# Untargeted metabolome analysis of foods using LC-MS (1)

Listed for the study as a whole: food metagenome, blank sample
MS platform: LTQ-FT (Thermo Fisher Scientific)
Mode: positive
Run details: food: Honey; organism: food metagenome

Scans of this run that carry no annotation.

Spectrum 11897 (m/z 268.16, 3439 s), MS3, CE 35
212.051   100%
252.212   5%

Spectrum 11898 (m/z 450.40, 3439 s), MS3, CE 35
217.200   100%
305.292   99%
234.228   85%
233.281   52%
203.120   42%
247.174   41%
274.446   27%
218.189   25%
435.498   23%
380.532   12%
146.967   8%
204.053   8%
257.466   6%
177.049   6%

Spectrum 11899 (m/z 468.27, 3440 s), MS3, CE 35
234.229   100%
322.366   50%
451.547   19%
204.181   16%
247.972   14%
176.990   7%
292.413   6%
318.479   5%
172.448   4%
202.345   3%
450.318   3%

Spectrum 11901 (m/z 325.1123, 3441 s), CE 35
288.723   100%
271.058   39%
268.237   38%
307.138   37%
269.217   37%
162.906   20%
144.831   9%
258.268   7%
216.873   7%
259.098   7%
247.146   5%
197.095   3%
281.124   3%

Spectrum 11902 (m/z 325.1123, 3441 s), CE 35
269.246   100%
290.047   53%
308.252   28%
268.058   19%
271.974   13%
270.206   12%
289.337   12%
259.735   8%
309.134   7%
236.125   5%
247.947   4%

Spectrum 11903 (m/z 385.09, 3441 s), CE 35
367.055   100%
295.022   87%
325.087   67%
348.946   41%
277.032   40%
366.286   37%
258.954   18%
336.955   9%
265.084   8%
281.013   7%
339.168   6%
306.896   5%
341.249   4%
310.247   3%

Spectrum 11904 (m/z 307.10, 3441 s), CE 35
289.093   100%
271.012   27%
144.982   26%
261.160   21%
163.189   11%
290.075   10%
217.083   9%
126.991   8%
270.292   8%
220.186   7%
243.053   7%
181.093   6%
279.025   5%
248.949   5%

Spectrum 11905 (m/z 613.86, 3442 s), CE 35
450.355   100%
468.408   76%
420.288   16%
595.298   12%
438.443   9%
464.293   4%
522.468   3%

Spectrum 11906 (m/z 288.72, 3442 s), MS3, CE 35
243.043   100%
271.323   75%

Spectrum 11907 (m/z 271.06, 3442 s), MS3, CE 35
240.915   100%
193.064   65%
235.154   58%
177.198   56%
252.992   50%
190.926   45%
126.951   25%
145.311   23%
188.832   20%
80.936   18%
99.035   17%
138.923   16%
97.178   15%
151.060   15%

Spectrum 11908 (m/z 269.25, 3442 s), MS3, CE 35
213.169   100%
212.116   47%
252.292   4%

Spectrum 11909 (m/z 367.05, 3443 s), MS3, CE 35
349.105   100%
276.921   18%
348.502   15%
331.145   14%
311.026   7%
318.849   7%
310.300   7%
301.034   6%
321.210   5%
350.761   4%
338.103   4%
283.028   4%
331.840   4%
313.249   4%

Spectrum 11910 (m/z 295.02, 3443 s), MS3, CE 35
277.018   100%
264.740   16%
204.789   5%

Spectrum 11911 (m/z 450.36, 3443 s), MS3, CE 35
233.131   100%
177.091   75%
217.020   74%
203.240   69%
275.118   52%
435.360   50%
234.089   33%
247.214   33%
274.223   25%
304.840   21%
147.158   20%
218.143   19%
305.466   15%
204.260   12%

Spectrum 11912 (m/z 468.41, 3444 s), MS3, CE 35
204.092   100%
234.284   88%
451.253   87%
292.299   69%
248.201   52%
178.024   37%
322.283   30%
305.167   18%
466.269   16%
172.177   14%
261.173   12%
304.489   8%

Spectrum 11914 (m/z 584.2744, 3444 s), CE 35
420.349   100%
438.282   65%
275.318   3%

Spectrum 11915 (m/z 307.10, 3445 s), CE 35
289.119   100%
144.998   40%
260.971   22%
219.223   19%
271.147   14%
247.077   11%
271.953   7%
126.969   7%
217.173   7%
163.115   7%
252.916   6%
298.218   6%
225.050   6%
264.894   6%

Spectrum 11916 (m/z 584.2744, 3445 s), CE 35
421.393   100%
420.333   71%
439.300   50%
438.324   41%
567.322   9%

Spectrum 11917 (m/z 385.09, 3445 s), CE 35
367.117   100%
294.970   83%
325.048   65%
276.887   29%
348.884   27%
338.659   10%
258.965   9%
336.950   6%
311.253   6%
306.764   5%
285.255   4%
247.210   4%
215.060   3%
223.138   3%

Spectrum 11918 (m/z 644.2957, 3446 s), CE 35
450.423   100%
480.309   82%
468.389   64%
498.393   62%
626.285   12%
494.978   7%
373.900   4%
524.445   4%
553.484   4%
333.217   4%
348.247   3%
579.460   3%
581.463   3%

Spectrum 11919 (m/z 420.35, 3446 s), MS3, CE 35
217.116   100%
203.065   99%
275.295   72%
274.173   49%
204.081   38%
218.063   24%
147.006   13%
148.041   4%

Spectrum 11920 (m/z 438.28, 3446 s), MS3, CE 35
204.120   100%
292.314   68%
421.359   49%
420.316   32%
274.360   25%
146.884   17%
275.213   14%
318.191   11%
217.970   5%
291.689   4%
198.273   4%

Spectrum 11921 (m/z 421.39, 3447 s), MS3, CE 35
204.175   100%
218.175   62%
217.296   60%
276.307   52%
203.248   44%
275.361   39%
205.136   39%
379.283   20%
148.116   17%
274.036   16%
218.943   10%
349.990   8%
147.138   7%
351.303   6%

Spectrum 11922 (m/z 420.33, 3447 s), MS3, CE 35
217.112   100%
203.115   68%
204.117   63%
275.292   58%
218.177   30%
276.274   22%
274.292   20%
146.978   17%
205.172   11%
219.145   6%
257.160   4%
192.849   4%
147.846   4%
175.053   4%

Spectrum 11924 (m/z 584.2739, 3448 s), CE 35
420.346   100%
438.366   68%

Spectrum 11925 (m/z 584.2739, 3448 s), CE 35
420.337   100%
421.309   100%
438.282   70%
439.393   55%
567.258   5%
275.303   4%
465.313   4%
464.279   3%
548.964   3%

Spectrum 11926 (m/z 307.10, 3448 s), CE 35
289.119   100%
145.035   92%
271.123   33%
261.025   21%
298.160   13%
229.051   10%
180.964   8%
261.996   7%
279.063   7%
276.226   7%
232.946   6%
241.031   6%
259.061   6%
175.114   5%

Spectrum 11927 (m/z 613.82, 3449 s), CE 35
450.382   100%
468.336   79%
438.384   12%
420.440   9%
596.312   5%
561.012   5%
392.411   5%
595.181   4%
569.418   3%
469.908   3%

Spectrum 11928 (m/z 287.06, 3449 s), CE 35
269.156   100%
152.838   45%
251.193   21%
278.806   20%
241.156   18%
200.921   17%
219.191   16%
200.130   12%
227.079   12%
159.847   10%
231.275   9%
259.727   8%
259.023   8%
214.980   7%

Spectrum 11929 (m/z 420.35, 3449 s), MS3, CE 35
217.147   100%
204.149   63%
275.253   60%
203.181   53%
274.274   24%
218.168   18%
146.986   9%

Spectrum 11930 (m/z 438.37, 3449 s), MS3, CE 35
204.142   100%
292.373   57%
421.449   32%
146.990   11%
317.957   10%
420.319   10%
218.163   9%
221.147   6%
367.366   5%
275.140   5%
274.243   5%

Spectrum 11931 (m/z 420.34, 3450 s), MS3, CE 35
204.064   100%
217.150   85%
203.119   71%
218.159   43%
275.182   37%
205.149   14%
146.881   13%
274.257   8%
273.465   5%
147.998   5%
219.248   4%
208.387   4%
276.471   4%

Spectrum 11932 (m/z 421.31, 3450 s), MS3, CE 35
204.126   100%
203.034   37%
217.071   36%
205.189   30%
217.996   21%
276.340   17%
274.324   12%
219.086   12%
162.078   11%
155.042   10%
275.148   8%
351.193   8%
147.075   8%

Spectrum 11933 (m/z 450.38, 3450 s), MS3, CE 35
305.341   100%
247.193   90%
217.098   76%
233.005   75%
204.112   45%
234.183   41%
217.983   37%
435.602   31%
274.096   26%
275.398   24%
304.111   24%
203.074   19%
146.943   18%
176.196   15%

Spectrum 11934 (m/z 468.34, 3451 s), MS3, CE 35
234.202   100%
292.352   58%
275.425   38%
450.174   34%
451.455   32%
397.609   29%
322.364   25%
218.526   20%
144.883   14%
204.095   11%
305.600   10%
317.081   9%
176.924   6%
304.464   5%

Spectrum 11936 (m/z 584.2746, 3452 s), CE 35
420.327   100%
438.386   75%
275.288   3%

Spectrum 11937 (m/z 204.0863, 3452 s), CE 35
167.929   100%
113.902   60%
186.099   35%
137.909   30%
125.971   19%
156.039   18%
143.933   14%
95.871   12%
149.976   6%
127.023   3%

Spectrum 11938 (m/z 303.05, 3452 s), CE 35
257.103   100%
285.120   93%
229.194   51%
247.161   41%
165.025   30%
286.175   27%
274.190   22%
275.178   18%
137.059   15%
261.043   14%
257.996   12%
120.985   12%
152.967   11%
162.903   9%

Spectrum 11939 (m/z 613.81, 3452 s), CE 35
450.373   100%
468.300   92%
438.422   14%
420.377   8%
595.323   7%
596.471   5%
582.319   5%

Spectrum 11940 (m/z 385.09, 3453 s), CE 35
367.210   100%
294.883   77%
325.121   55%
277.020   47%
349.122   42%
366.191   18%
336.814   15%
258.932   12%
331.098   11%
307.070   9%
265.085   7%
313.110   5%
222.933   5%
298.878   5%

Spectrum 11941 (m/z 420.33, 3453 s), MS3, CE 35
217.185   100%
203.066   71%
275.292   62%
204.175   61%
218.155   23%
274.279   22%
146.958   20%
273.418   5%

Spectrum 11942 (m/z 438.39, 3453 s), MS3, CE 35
204.045   100%
292.303   66%
421.391   26%
420.387   22%
275.228   12%
146.956   8%
218.149   6%

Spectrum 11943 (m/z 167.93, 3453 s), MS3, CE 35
109.947   100%
125.980   91%
150.077   87%
138.015   32%
139.835   12%
96.984   7%
126.964   6%
98.001   6%
122.005   4%

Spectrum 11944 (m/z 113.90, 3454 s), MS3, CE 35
95.870   100%

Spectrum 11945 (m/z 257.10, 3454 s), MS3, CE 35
229.043   100%
201.055   15%

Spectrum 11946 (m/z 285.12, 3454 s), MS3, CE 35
257.144   100%
267.226   14%
258.136   9%
213.014   7%
228.885   5%
195.189   5%

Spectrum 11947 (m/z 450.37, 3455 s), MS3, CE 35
247.279   100%
234.391   84%
202.915   81%
303.868   61%
305.268   60%
380.382   51%
217.292   44%
232.966   40%
176.054   32%
218.087   24%
274.344   22%
336.193   17%
435.383   15%
287.334   14%

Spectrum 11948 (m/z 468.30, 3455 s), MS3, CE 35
234.187   100%
292.255   71%
451.452   44%
204.174   23%
450.408   19%
322.310   18%
177.057   14%
318.120   10%
275.533   9%
397.438   8%
348.178   6%
198.323   5%
274.688   4%
380.076   4%

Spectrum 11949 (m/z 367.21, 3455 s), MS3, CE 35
349.087   100%
277.095   10%
307.087   8%
175.099   6%
339.152   5%
295.158   5%
282.916   5%
303.426   4%
330.739   4%
336.807   3%

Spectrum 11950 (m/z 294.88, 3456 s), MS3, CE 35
277.136   100%
265.176   73%
126.990   13%
273.809   9%

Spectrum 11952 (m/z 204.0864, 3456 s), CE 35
168.022   100%
113.964   66%
138.027   38%
186.089   36%
125.890   24%
156.000   17%
95.959   17%
143.915   16%
149.995   11%
127.009   4%
144.911   3%
96.988   3%

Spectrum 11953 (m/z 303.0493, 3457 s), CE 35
285.108   100%
257.085   97%
229.130   92%
165.003   63%
275.106   34%
247.146   32%
286.067   24%
137.065   21%
274.165   16%
110.932   14%
267.236   10%
249.059   10%
230.149   9%
201.160   9%

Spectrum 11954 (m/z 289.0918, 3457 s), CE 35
271.041   100%
127.001   53%
253.012   36%
279.983   15%
223.129   11%
240.991   11%
207.957   10%
260.879   9%
207.186   8%
229.107   8%
199.141   7%
245.307   6%
162.934   5%
233.286   5%

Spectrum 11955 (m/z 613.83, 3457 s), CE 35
468.348   100%
450.420   96%
420.452   13%
582.304   11%
379.077   9%
596.445   9%
457.192   6%
594.979   6%
455.976   6%
433.072   4%
356.946   4%
344.213   4%

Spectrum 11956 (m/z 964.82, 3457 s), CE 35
942.997   100%
939.792   62%
824.968   44%
491.183   41%
845.354   41%
945.934   38%
660.276   37%
662.604   28%
802.477   26%
861.842   18%
704.854   9%

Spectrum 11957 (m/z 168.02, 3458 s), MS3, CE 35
109.924   100%
150.012   62%
125.877   49%
122.158   22%
137.914   17%
126.961   11%
97.758   7%
124.897   6%
108.942   4%

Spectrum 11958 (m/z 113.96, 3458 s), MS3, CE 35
95.822   100%

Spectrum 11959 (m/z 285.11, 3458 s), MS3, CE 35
257.091   100%
229.137   38%
267.131   31%
258.070   15%
227.206   5%
269.148   3%

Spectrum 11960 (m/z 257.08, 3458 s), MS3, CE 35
229.034   100%
239.036   7%
187.037   5%
230.161   5%
215.073   4%
160.838   4%

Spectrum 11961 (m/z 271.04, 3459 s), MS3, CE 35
253.135   100%
240.929   40%
165.184   29%
190.008   20%
98.855   14%
97.085   13%
235.185   8%
229.180   7%
225.143   4%
